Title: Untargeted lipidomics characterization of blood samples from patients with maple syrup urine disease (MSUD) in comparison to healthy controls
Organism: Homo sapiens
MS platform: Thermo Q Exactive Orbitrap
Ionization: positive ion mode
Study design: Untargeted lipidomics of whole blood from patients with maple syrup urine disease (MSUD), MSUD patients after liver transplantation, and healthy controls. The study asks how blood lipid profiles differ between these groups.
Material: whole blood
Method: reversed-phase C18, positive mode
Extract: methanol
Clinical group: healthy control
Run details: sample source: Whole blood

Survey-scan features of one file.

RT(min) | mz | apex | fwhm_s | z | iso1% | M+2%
4.43 | 229.1075 | 2.5e4 | 65 | - | - | -
4.43 | 635.4140 | 2.1e4 | 20 | - | - | -
4.43 | 277.1284 | 2.1e4 | 27 | - | - | -
4.43 | 364.2570 | 2.0e4 | 37 | - | - | -
4.43 | 290.2693 | 1.9e4 | 24 | - | - | -
4.43 | 348.2020 | 1.8e4 | 12 | - | - | -
4.43 | 200.0597 | 1.8e4 | 13 | - | - | -
4.43 | 387.1806 | 1.7e4 | 7 | - | - | -
4.46 | 136.9404 | 3.1e4 | 34 | - | - | -
4.46 | 500.3892 | 2.0e4 | 24 | - | - | -
4.46 | 210.1492 | 2.0e4 | 24 | - | - | -
4.48 | 153.1469 | 2.1e4 | 24 | - | - | -
4.48 | 254.1754 | 1.9e4 | 48 | - | - | -
4.48 | 163.1695 | 1.9e4 | 30 | - | - | -
4.48 | 228.0198 | 1.8e4 | 10 | - | - | -
4.50 | 256.1758 | 1.6e4 | 7 | - | - | -
4.50 | 272.2586 | 1.6e4 | 10 | - | - | -
4.54 | 902.6780 | 2.4e4 | 59 | - | - | -
4.54 | 288.1809 | 2.4e4 | 62 | - | - | -
4.54 | 835.6191 | 2.3e4 | 34 | - | - | -
4.54 | 550.2179 | 1.5e4 | 10 | - | - | -
4.56 | 290.0818 | 6.7e4 | 82 | - | - | -
4.56 | 343.1544 | 2.3e4 | 59 | - | - | -
4.56 | 562.9300 | 2.1e4 | 20 | - | - | -
4.56 | 223.1696 | 1.8e4 | 8 | - | - | -
4.56 | 199.1887 | 1.7e4 | 14 | - | - | -
4.59 | 430.2443 | 2.6e4 | 56 | - | - | -
4.59 | 612.9855 | 2.4e4 | 18 | - | - | -
4.59 | 797.7423 | 2.0e4 | 33 | - | - | -
4.59 | 274.1650 | 2.0e4 | 21 | - | - | -
4.59 | 406.3041 | 2.0e4 | 13 | - | - | -
4.59 | 815.6316 | 1.9e4 | 16 | - | - | -
4.59 | 628.9595 | 1.9e4 | 14 | - | - | -
4.61 | 334.1865 | 1.8e4 | 10 | - | - | -
4.63 | 161.1538 | 1.8e4 | 20 | - | - | -
4.63 | 278.1601 | 1.5e4 | 9 | - | - | -
4.65 | 387.1807 | 1.9e4 | 7 | - | - | -
4.67 | 758.2219 | 2.2e4 | 9 | - | - | -
4.67 | 441.3726 | 2.0e4 | 5 | - | - | -
4.67 | 602.4287 | 1.9e4 | 18 | - | - | -
4.67 | 306.1550 | 1.9e4 | 14 | - | - | -
4.67 | 551.4716 | 1.8e4 | 13 | - | - | -
4.72 | 192.0739 | 1.9e4 | 7 | - | - | -
4.74 | 516.2092 | 9.1e4 | 69 | 1 | 29 | -
4.74 | 459.3086 | 1.9e4 | 8 | - | - | -
4.74 | 228.2099 | 1.8e4 | 7 | - | - | -
4.76 | 323.0978 | 3.4e5 | 8 | 1 | 12 | -
4.76 | 256.1845 | 1.3e5 | 43 | - | - | -
4.76 | 340.1245 | 1.1e5 | 8 | - | - | -
4.76 | 360.1507 | 9.2e4 | 7 | - | - | -
4.76 | 332.3317 | 6.9e4 | 10 | - | - | -
4.76 | 430.3899 | 6.5e4 | 12 | - | - | -
4.76 | 304.3003 | 6.2e4 | 8 | - | - | -
4.76 | 262.1503 | 5.5e4 | 45 | - | - | -
4.76 | 402.3586 | 4.8e4 | 7 | - | - | -
4.76 | 591.3880 | 3.9e4 | 10 | - | - | -
4.76 | 326.3786 | 3.6e4 | 12 | - | - | -
4.76 | 547.3613 | 3.5e4 | 55 | - | - | -
4.76 | 209.2016 | 3.4e4 | 73 | - | - | -
4.76 | 212.0591 | 3.2e4 | 5 | - | - | -
4.76 | 253.2409 | 3.1e4 | 59 | - | - | -
4.76 | 679.4399 | 2.9e4 | 12 | - | - | -
4.76 | 550.6291 | 2.8e4 | 56 | - | - | -
4.76 | 158.1736 | 2.6e4 | 58 | - | - | -
4.76 | 344.2994 | 2.4e4 | 60 | - | - | -
4.76 | 399.3588 | 2.4e4 | 14 | - | - | -
4.76 | 272.2587 | 1.7e4 | 9 | - | - | -
4.78 | 199.0016 | 3.6e5 | 7 | - | - | -
4.78 | 261.1814 | 2.7e5 | 7 | - | - | -
4.78 | 235.2385 | 2.1e5 | 5 | - | - | -
4.78 | 139.9882 | 1.8e5 | 5 | - | - | -
4.78 | 361.0538 | 1.7e5 | 8 | - | - | -
4.78 | 181.0148 | 1.4e5 | 5 | - | - | -
4.78 | 249.2541 | 1.3e5 | 5 | - | - | -
4.78 | 200.9971 | 1.3e5 | 7 | - | - | -
4.78 | 200.0598 | 1.2e5 | 5 | - | - | -
4.78 | 365.1063 | 1.2e5 | 7 | - | - | -
4.78 | 219.0909 | 8.7e4 | 5 | - | - | -
4.78 | 150.1281 | 8.4e4 | 8 | - | - | -
4.78 | 260.1177 | 8.1e4 | 5 | - | - | -
4.78 | 141.9837 | 8.1e4 | 5 | - | - | -
4.78 | 202.0928 | 8.1e4 | 8 | - | - | -
4.78 | 342.3373 | 6.5e4 | 8 | - | - | -
4.78 | 218.0327 | 6.5e4 | 5 | - | - | -
4.78 | 205.1109 | 6.4e4 | 5 | - | - | -
4.78 | 199.9995 | 6.1e4 | 5 | - | - | -
4.78 | 186.0799 | 5.2e4 | 5 | - | - | -
4.78 | 261.1552 | 5.1e4 | 5 | - | - | -
4.78 | 443.3351 | 5.0e4 | 7 | - | - | -
4.78 | 487.3616 | 4.9e4 | 7 | - | - | -
4.78 | 366.3374 | 4.8e4 | 5 | - | - | -
4.78 | 635.4139 | 3.4e4 | 8 | - | - | -
4.78 | 146.1542 | 3.3e4 | 67 | - | - | -
4.78 | 503.3350 | 3.1e4 | 34 | - | - | -
4.78 | 368.3530 | 3.1e4 | 5 | - | - | -
4.78 | 370.3686 | 3.0e4 | 8 | - | - | -
4.78 | 387.1375 | 2.3e4 | 5 | - | - | -
4.78 | 817.7078 | 2.1e4 | 7 | - | - | -
4.78 | 164.1438 | 2.1e4 | 9 | - | - | -
4.78 | 206.1027 | 1.8e4 | 10 | - | - | -
4.80 | 284.3317 | 1.3e5 | 7 | - | - | -
4.80 | 368.4258 | 1.2e5 | 9 | 1 | 31 | -
4.80 | 339.1406 | 9.1e4 | 5 | - | - | -
4.80 | 331.2096 | 9.1e4 | 13 | - | - | -
4.80 | 263.1346 | 6.5e4 | 7 | - | - | -
4.80 | 225.1087 | 6.5e4 | 5 | - | - | -
4.80 | 371.1634 | 5.6e4 | 5 | - | - | -
4.80 | 357.1476 | 5.5e4 | 5 | - | - | -
4.80 | 165.0514 | 4.4e4 | 5 | - | - | -
4.80 | 129.1027 | 4.3e4 | 5 | - | - | -
4.80 | 185.0823 | 3.5e4 | 7 | - | - | -
4.80 | 399.3089 | 3.2e4 | 5 | - | - | -
4.80 | 221.1235 | 2.6e4 | 5 | - | - | -
4.80 | 305.1576 | 2.6e4 | 8 | - | - | -
4.80 | 329.1943 | 1.7e4 | 8 | - | - | -
4.83 | 146.1655 | 2.6e5 | 5 | - | - | -
4.83 | 233.1500 | 1.6e5 | 4 | - | - | -
4.83 | 145.0975 | 1.3e5 | 4 | - | - | -
4.83 | 350.0158 | 1.0e5 | 6 | - | - | -
4.83 | 158.1655 | 9.7e4 | 6 | - | - | -
4.83 | 227.2236 | 4.9e4 | 5 | - | - | -
4.83 | 308.0915 | 3.5e4 | 6 | - | - | -
4.83 | 351.0138 | 3.0e4 | 8 | - | - | -
4.83 | 371.0006 | 3.0e4 | 5 | - | - | -
4.83 | 149.0190 | 1.7e4 | 9 | - | - | -
4.85 | 133.1339 | 6.4e4 | 4 | - | - | -
4.85 | 247.1667 | 2.8e4 | 8 | - | - | -
4.89 | 1367.7589 | 2.5e4 | 6 | - | - | -
